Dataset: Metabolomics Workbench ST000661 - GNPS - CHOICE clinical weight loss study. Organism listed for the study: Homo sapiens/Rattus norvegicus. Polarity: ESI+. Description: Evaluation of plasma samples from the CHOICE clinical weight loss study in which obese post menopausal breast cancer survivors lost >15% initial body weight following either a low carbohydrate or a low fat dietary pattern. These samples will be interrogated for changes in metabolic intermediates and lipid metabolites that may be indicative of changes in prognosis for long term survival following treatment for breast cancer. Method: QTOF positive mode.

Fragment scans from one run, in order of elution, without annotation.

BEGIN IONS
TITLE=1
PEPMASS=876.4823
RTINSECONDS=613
577.507 999
578.516 992
576.504 636
602.511 619
579.511 458
601.504 404
858.746 364
859.761 235
600.504 211
575.499 198
END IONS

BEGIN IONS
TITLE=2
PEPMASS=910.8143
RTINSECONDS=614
892.848 999
589.518 391
612.608 225
262.253 188
893.759 174
613.516 144
623.503 83
611.503 50
575.503 42
625.518 40
END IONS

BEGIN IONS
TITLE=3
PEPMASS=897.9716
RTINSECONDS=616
600.506 999
880.745 745
552.507 702
624.505 609
599.503 609
551.502 488
576.505 381
623.504 278
601.519 266
575.504 202
END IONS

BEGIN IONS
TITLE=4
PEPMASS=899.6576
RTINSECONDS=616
602.521 999
601.517 997
600.506 837
882.761 792
599.502 755
604.535 191
603.535 137
864.752 115
881.759 94
626.522 87
END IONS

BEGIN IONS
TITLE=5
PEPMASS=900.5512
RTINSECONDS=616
602.521 999
601.514 778
603.525 655
600.506 644
883.765 423
599.502 253
882.762 171
604.537 79
605.540 55
865.755 45
END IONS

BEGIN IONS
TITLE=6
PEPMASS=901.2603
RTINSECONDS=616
603.526 999
602.522 860
601.513 813
600.507 530
883.767 518
599.503 161
604.536 70
605.540 69
865.756 56
627.524 36
END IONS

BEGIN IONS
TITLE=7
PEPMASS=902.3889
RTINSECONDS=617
603.522 999
602.516 856
604.526 750
601.508 696
884.768 492
600.507 298
605.538 117
599.499 102
898.914 47
264.239 42
END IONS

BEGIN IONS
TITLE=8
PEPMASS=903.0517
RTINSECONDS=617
603.522 999
604.528 998
602.516 792
885.771 757
605.531 668
601.509 451
600.504 153
606.544 67
867.758 49
577.513 46
END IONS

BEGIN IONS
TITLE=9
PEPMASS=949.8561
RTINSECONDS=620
602.522 999
601.518 666
932.776 456
604.539 429
650.522 357
628.536 316
652.536 270
603.533 226
627.538 173
649.521 160
END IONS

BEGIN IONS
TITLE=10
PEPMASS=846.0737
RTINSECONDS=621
548.477 999
600.506 904
547.475 895
599.505 494
828.732 354
524.469 292
828.706 275
265.276 260
602.507 209
600.473 104
END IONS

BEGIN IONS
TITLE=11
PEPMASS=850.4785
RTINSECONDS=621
576.507 999
575.503 449
552.507 442
577.511 299
551.503 271
550.489 151
553.510 123
604.538 94
578.521 77
549.484 77
END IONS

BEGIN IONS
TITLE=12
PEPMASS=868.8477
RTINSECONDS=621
868.848 999
262.253 212
612.607 210
264.269 21
392.390 18
853.717 9
614.619 9
586.588 7
END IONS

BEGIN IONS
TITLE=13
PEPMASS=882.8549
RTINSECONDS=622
601.514 999
575.498 957
577.513 953
603.529 374
265.251 184
857.760 157
263.236 153
239.236 151
339.286 132
313.272 129
END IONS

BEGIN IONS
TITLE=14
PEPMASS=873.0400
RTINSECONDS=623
575.504 999
599.504 621
855.745 238
551.504 225
601.520 133
573.489 130
577.520 59
313.272 35
END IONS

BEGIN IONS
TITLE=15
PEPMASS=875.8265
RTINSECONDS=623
602.520 999
576.504 921
578.519 859
601.516 773
575.501 727
577.516 704
858.761 345
604.533 118
263.237 78
603.537 70
END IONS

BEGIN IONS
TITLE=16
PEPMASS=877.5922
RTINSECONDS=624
578.518 999
577.512 953
603.525 860
579.524 718
602.522 651
576.505 650
604.530 617
580.527 427
601.516 311
575.502 271
END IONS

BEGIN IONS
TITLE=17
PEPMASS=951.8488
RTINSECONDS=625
934.794 999
652.538 738
602.522 547
654.554 505
604.536 478
630.554 398
601.519 332
651.534 308
603.534 277
653.549 260
END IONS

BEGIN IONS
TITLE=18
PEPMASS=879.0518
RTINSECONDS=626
579.519 999
578.513 945
604.528 805
580.526 679
577.508 640
603.525 588
605.529 563
581.530 374
576.503 228
861.770 196
END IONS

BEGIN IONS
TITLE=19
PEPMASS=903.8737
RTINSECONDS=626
603.526 999
604.532 997
605.541 770
602.520 680
606.544 601
886.785 444
601.513 376
600.506 135
868.774 48
900.948 48
END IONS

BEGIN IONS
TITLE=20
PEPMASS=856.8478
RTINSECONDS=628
856.846 999
599.504 270
264.270 213
600.606 205
577.519 65
563.504 40
537.487 37
575.507 35
250.253 27
600.504 21
END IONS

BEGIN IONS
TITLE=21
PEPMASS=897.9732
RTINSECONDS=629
600.508 999
599.503 496
880.748 415
894.761 75
576.507 57
598.489 55
602.523 54
601.518 45
862.736 34
263.237 33
END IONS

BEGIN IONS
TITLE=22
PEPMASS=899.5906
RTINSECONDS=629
602.522 999
601.520 827
600.508 629
599.503 512
882.762 503
603.534 136
551.503 112
552.509 95
881.765 85
626.521 65
END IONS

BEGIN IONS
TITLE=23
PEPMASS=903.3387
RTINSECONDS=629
603.528 999
602.524 753
605.542 694
604.538 643
601.515 410
885.782 348
600.508 200
629.540 86
599.504 54
628.537 53
END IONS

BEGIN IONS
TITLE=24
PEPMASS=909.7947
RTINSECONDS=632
909.785 999
577.513 238
603.528 190
578.530 47
265.250 43
575.498 42
627.535 41
653.549 41
339.286 35
605.541 33
END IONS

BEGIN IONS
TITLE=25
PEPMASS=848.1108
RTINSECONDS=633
550.491 999
602.517 717
548.471 714
576.506 654
551.500 413
549.488 412
574.493 403
573.485 377
601.518 340
547.469 291
END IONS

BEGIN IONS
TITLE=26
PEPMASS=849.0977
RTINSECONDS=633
575.502 999
551.501 467
549.484 343
603.534 151
577.517 134
550.492 45
END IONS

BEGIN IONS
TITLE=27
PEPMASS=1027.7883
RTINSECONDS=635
195.036 999
1027.785 633
629.540 131
603.549 124
679.557 77
603.520 72
116.966 56
681.564 55
651.512 32
END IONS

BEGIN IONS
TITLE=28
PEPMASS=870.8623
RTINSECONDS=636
870.864 999
264.269 194
614.622 164
573.486 87
599.505 59
853.719 41
575.503 16
392.388 13
601.510 12
614.488 12
END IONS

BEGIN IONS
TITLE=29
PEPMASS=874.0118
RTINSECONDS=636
576.507 999
600.506 631
575.502 535
856.745 293
599.504 237
602.524 151
574.491 138
573.488 66
601.523 50
313.273 34
END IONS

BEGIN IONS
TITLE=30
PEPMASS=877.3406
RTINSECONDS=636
577.519 999
603.535 905
575.504 390
579.534 327
859.775 32
END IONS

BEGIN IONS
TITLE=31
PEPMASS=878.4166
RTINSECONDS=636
578.522 999
604.538 953
577.518 541
603.535 423
576.507 399
580.538 343
579.532 237
575.503 213
605.543 91
860.776 41
END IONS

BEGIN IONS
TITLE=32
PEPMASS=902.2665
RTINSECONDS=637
603.534 999
601.518 745
605.549 570
602.522 302
604.537 235
885.791 223
629.551 91
884.781 54
575.503 53
899.959 40
END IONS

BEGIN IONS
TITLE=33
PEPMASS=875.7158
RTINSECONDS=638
602.521 999
576.508 934
578.522 804
575.503 541
577.519 511
601.517 453
858.760 145
603.538 106
604.536 88
875.715 40
END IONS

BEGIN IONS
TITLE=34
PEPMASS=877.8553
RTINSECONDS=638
604.537 999
578.521 936
577.518 684
603.534 582
576.506 545
580.537 457
575.503 314
579.533 281
860.776 75
875.021 41
END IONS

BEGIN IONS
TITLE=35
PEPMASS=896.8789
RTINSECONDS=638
599.504 999
896.877 840
879.742 285
262.253 148
612.608 123
614.624 117
264.269 105
601.520 67
597.489 58
575.505 49
END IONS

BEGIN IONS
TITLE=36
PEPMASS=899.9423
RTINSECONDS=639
602.523 999
600.507 581
601.519 521
882.760 401
599.504 318
864.752 38
604.539 34
END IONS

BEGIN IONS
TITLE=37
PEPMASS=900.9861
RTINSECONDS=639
601.519 999
603.534 650
883.773 182
599.503 108
602.524 86
600.507 52
579.537 36
END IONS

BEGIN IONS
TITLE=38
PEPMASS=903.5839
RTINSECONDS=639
603.534 999
604.537 668
601.519 654
605.549 594
602.523 458
606.553 393
886.794 120
885.791 58
629.551 40
265.253 36
END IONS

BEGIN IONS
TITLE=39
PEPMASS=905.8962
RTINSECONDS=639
605.542 999
606.547 943
604.535 917
603.528 685
607.557 502
608.560 375
602.523 326
888.801 202
601.519 76
902.950 47
END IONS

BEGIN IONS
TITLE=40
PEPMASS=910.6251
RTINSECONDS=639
908.773 999
561.528 185
626.521 131
893.787 116
627.527 109
628.531 96
651.533 91
625.524 79
264.269 77
628.635 77
END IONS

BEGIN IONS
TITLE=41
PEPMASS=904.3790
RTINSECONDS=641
604.537 999
602.522 579
603.534 521
606.553 514
601.518 286
605.549 264
886.793 109
630.553 41
END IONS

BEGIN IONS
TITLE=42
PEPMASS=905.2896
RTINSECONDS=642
605.541 999
604.537 798
603.528 722
602.522 448
607.556 443
606.553 392
887.795 135
601.517 125
631.558 43
END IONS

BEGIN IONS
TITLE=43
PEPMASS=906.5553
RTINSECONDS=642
605.540 999
606.547 955
604.533 823
607.554 573
603.527 503
602.524 230
608.563 211
888.788 108
609.554 59
632.557 58
END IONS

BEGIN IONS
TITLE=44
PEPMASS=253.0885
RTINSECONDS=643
195.036 999
116.969 904
59.065 451
253.091 78
134.978 70
152.988 33
114.954 32
88.938 30
END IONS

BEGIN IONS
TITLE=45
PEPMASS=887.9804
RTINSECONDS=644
590.557 999
588.543 748
589.554 483
870.791 429
587.539 388
602.518 346
605.548 296
603.531 169
601.517 146
600.505 100
END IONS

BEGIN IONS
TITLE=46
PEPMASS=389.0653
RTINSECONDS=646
195.035 999
116.968 433
371.055 171
389.065 60
134.978 46
END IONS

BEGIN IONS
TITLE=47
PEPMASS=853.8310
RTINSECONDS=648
580.538 999
552.508 565
579.535 497
551.503 335
608.569 40
END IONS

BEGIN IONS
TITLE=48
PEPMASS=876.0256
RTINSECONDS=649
602.523 999
576.508 931
578.522 819
575.504 481
601.520 454
577.519 447
858.762 197
604.538 71
603.534 39
263.238 31
END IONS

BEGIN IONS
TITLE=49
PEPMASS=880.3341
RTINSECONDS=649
578.523 999
606.554 998
580.538 750
577.519 489
579.534 438
605.551 421
607.559 35
END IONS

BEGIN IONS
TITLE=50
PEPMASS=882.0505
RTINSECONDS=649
580.532 999
579.526 890
607.558 847
608.562 784
581.541 662
582.545 524
578.522 461
606.553 404
577.518 103
605.550 74
END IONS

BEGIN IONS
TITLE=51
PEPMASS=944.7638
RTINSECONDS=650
944.755 999
631.565 495
603.534 427
633.581 357
629.551 318
601.520 274
605.549 149
599.505 126
657.578 118
613.486 113
END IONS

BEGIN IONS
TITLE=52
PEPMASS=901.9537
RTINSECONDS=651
602.522 999
604.537 639
601.518 571
603.533 374
884.778 244
600.506 105
599.503 47
866.764 31
898.943 30
END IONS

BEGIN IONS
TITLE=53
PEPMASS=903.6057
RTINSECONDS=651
604.537 999
603.532 807
602.521 383
605.546 284
601.518 276
606.553 204
886.795 76
END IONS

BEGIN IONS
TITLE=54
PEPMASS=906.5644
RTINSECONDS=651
604.538 999
606.554 984
605.546 826
603.533 552
607.561 500
608.569 295
632.570 127
631.562 115
609.571 102
575.501 93
END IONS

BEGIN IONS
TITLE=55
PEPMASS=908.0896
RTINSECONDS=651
606.547 999
605.542 911
607.557 840
608.561 776
604.537 462
609.572 247
610.575 195
634.577 127
633.572 114
578.517 101
END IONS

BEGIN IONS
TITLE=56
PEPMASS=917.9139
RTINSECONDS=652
618.552 999
617.548 525
604.536 513
603.535 255
910.797 171
632.569 154
590.523 138
620.567 138
619.564 86
631.566 80
END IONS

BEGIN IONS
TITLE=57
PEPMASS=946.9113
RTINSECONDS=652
771.612 999
601.520 580
615.497 424
895.736 391
613.481 386
599.502 289
649.513 202
489.357 191
647.590 171
646.586 140
END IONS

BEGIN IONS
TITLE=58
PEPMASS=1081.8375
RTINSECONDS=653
195.035 999
1081.834 958
647.591 101
116.967 87
923.796 78
669.573 44
825.732 33
END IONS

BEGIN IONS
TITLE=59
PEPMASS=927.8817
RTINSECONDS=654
910.790 999
630.553 906
628.536 745
619.564 557
603.533 541
629.550 456
605.550 371
627.534 363
602.525 331
617.546 325
END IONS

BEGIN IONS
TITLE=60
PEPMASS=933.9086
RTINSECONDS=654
634.580 999
633.574 721
603.527 640
604.534 628
632.565 572
635.587 529
636.592 501
631.562 293
602.523 264
916.831 227
END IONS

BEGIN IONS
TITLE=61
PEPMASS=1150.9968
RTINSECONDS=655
1150.994 999
877.723 269
853.726 218
851.714 151
599.504 81
597.486 70
575.499 67
601.519 66
573.486 51
571.466 44
END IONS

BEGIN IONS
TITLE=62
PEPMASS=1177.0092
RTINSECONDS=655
1177.010 999
879.744 288
877.726 183
855.743 115
599.503 100
601.519 85
575.503 72
597.488 71
903.746 52
1159.986 47
END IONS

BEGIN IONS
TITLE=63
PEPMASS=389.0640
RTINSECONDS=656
195.037 999
116.969 353
371.055 171
389.066 60
134.979 53
END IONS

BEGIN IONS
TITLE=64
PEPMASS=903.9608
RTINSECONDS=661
604.537 999
603.533 615
602.522 342
606.551 294
605.547 185
601.518 166
886.793 127
900.944 37
630.555 33
END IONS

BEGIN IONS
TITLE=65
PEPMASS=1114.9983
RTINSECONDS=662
1114.994 999
841.723 311
575.505 117
815.712 78
561.486 77
855.739 76
577.520 53
817.728 53
599.507 45
603.538 41
END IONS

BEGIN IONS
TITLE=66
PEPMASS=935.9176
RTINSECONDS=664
636.595 999
634.578 896
635.587 848
605.539 819
606.547 673
633.572 627
637.603 575
638.607 450
604.535 396
662.604 364
END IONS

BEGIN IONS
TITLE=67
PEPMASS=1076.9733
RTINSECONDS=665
1076.978 999
803.711 225
523.471 220
575.502 149
549.488 144
687.628 143
547.471 134
685.612 132
551.503 128
601.519 117
END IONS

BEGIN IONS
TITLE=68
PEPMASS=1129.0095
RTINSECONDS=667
1129.010 999
855.743 607
575.504 419
577.519 165
829.727 160
831.742 139
601.519 137
599.503 108
573.487 96
1111.982 92
END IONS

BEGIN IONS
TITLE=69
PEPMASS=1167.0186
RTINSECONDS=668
1167.023 999
893.759 212
867.741 153
869.757 140
855.744 108
575.504 95
601.518 79
599.504 72
577.515 55
879.746 54
END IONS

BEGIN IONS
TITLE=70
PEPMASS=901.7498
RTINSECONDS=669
602.523 999
604.538 663
601.519 653
603.534 432
884.779 294
600.508 122
599.502 64
866.768 37
898.943 35
END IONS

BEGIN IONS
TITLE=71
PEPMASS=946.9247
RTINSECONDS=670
647.597 999
649.613 904
673.613 866
575.503 762
603.535 598
645.581 283
577.517 122
631.564 97
617.550 91
589.519 86
END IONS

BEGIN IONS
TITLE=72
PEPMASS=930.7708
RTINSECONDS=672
631.565 999
603.533 528
601.518 493
633.578 397
629.549 208
599.503 197
913.815 138
630.556 110
632.571 93
602.521 86
END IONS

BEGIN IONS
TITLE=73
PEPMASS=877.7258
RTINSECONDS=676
578.522 999
604.538 733
577.519 590
603.533 393
576.506 164
580.535 142
579.531 102
575.503 95
860.773 56
END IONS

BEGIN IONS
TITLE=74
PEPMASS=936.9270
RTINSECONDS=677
637.604 999
636.602 885
635.592 863
663.620 854
578.523 593
662.616 558
579.524 532
634.584 477
607.556 472
606.552 438
END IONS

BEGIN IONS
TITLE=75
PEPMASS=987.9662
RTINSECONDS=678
688.633 999
690.648 875
602.524 538
687.630 507
604.539 436
689.645 409
714.649 382
601.520 355
603.535 283
576.508 273
END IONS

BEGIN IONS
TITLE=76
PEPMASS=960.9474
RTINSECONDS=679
687.628 999
663.628 994
575.504 949
661.612 550
603.535 442
659.597 238
689.643 81
957.843 53
715.658 53
943.870 53
END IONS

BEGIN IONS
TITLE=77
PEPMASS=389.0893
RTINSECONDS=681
195.036 999
116.969 345
371.055 154
134.979 51
END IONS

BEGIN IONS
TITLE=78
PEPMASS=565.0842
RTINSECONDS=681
371.054 999
195.036 320
329.006 158
565.082 97
310.998 56
116.968 49
268.950 37
353.044 36
END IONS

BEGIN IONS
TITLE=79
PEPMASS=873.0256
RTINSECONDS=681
575.503 999
599.503 676
855.743 306
573.487 151
601.517 131
577.518 56
263.236 35
END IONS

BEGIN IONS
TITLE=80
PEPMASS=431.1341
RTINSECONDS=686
237.083 999
195.036 741
116.969 215
134.979 39
END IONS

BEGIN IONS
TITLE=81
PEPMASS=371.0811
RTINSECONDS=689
195.036 999
116.968 514
329.008 296
310.997 154
268.951 110
184.857 67
353.042 60
134.979 47
355.074 34
266.998 32
END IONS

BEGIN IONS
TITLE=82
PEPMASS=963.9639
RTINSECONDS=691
690.648 999
664.632 901
578.523 762
577.519 553
663.628 421
689.644 416
662.616 225
606.553 170
605.551 102
661.612 97
END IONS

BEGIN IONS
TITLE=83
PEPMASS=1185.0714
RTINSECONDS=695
1185.074 999
885.791 200
603.534 184
601.519 150
883.775 131
605.549 119
911.807 46
1019.897 43
887.806 43
1168.046 42
END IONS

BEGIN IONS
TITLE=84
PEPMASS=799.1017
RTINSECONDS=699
411.048 999
217.018 571
605.075 308
799.103 140
587.055 61
END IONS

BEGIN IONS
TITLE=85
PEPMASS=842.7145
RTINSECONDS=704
842.725 999
545.459 119
599.503 94
825.705 64
657.572 31
547.472 30
521.448 26
597.486 25
575.513 19
545.414 14
END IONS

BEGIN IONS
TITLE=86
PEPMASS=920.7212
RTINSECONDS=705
903.735 999
599.502 633
623.502 372
621.580 288
604.533 243
619.566 199
605.545 185
647.636 156
620.569 134
577.518 133
END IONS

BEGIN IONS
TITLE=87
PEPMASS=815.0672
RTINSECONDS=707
603.030 999
621.041 964
797.059 676
427.012 601
815.070 461
445.021 46
324.908 39
END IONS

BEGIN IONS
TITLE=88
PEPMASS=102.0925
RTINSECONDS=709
60.048 999
102.093 670
END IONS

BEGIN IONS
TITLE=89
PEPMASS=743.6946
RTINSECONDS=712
743.690 999
221.046 33
717.693 22
628.522 16
405.402 16
602.517 15
726.519 10
121.104 7
551.505 6
237.047 6
END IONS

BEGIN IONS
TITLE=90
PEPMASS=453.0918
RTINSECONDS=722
259.065 999
217.018 324
453.095 301
END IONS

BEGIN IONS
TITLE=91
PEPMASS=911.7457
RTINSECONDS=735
893.718 999
823.641 927
853.727 359
771.618 216
894.723 209
829.728 164
822.635 138
826.695 132
741.602 113
851.703 99
END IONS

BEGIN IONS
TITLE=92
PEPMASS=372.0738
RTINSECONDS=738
195.036 999
196.039 940
116.968 677
330.010 447
117.971 248
356.071 225
311.997 165
354.045 150
329.006 137
269.952 136
END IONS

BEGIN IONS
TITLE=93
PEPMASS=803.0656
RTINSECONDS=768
393.036 999
803.073 378
609.047 375
END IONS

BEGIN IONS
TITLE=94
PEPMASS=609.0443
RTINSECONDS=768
393.037 999
609.047 162
217.019 117
END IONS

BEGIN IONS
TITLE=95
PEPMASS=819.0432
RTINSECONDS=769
819.041 999
393.037 335
607.022 58
625.033 55
801.050 36
603.032 30
448.994 29
431.007 27
217.018 24
601.520 20
END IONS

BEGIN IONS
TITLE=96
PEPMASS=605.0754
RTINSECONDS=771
217.018 999
411.047 833
605.069 149
587.054 99
END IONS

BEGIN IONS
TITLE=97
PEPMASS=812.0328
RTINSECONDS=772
618.004 999
812.031 276
441.989 112
575.955 40
515.898 38
END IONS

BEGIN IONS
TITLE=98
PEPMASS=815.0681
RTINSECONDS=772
603.029 999
621.040 979
797.059 716
427.012 501
815.067 491
445.020 45
324.906 42
END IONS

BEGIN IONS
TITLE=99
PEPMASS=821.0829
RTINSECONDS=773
626.994 999
803.064 178
393.036 112
433.028 95
609.049 92
450.977 72
540.886 57
239.001 44
353.042 33
584.957 32
END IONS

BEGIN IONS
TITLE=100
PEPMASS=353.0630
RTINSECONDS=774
232.983 999
293.003 691
148.889 235
146.873 137
250.993 79
311.011 56
195.035 44
146.884 40
END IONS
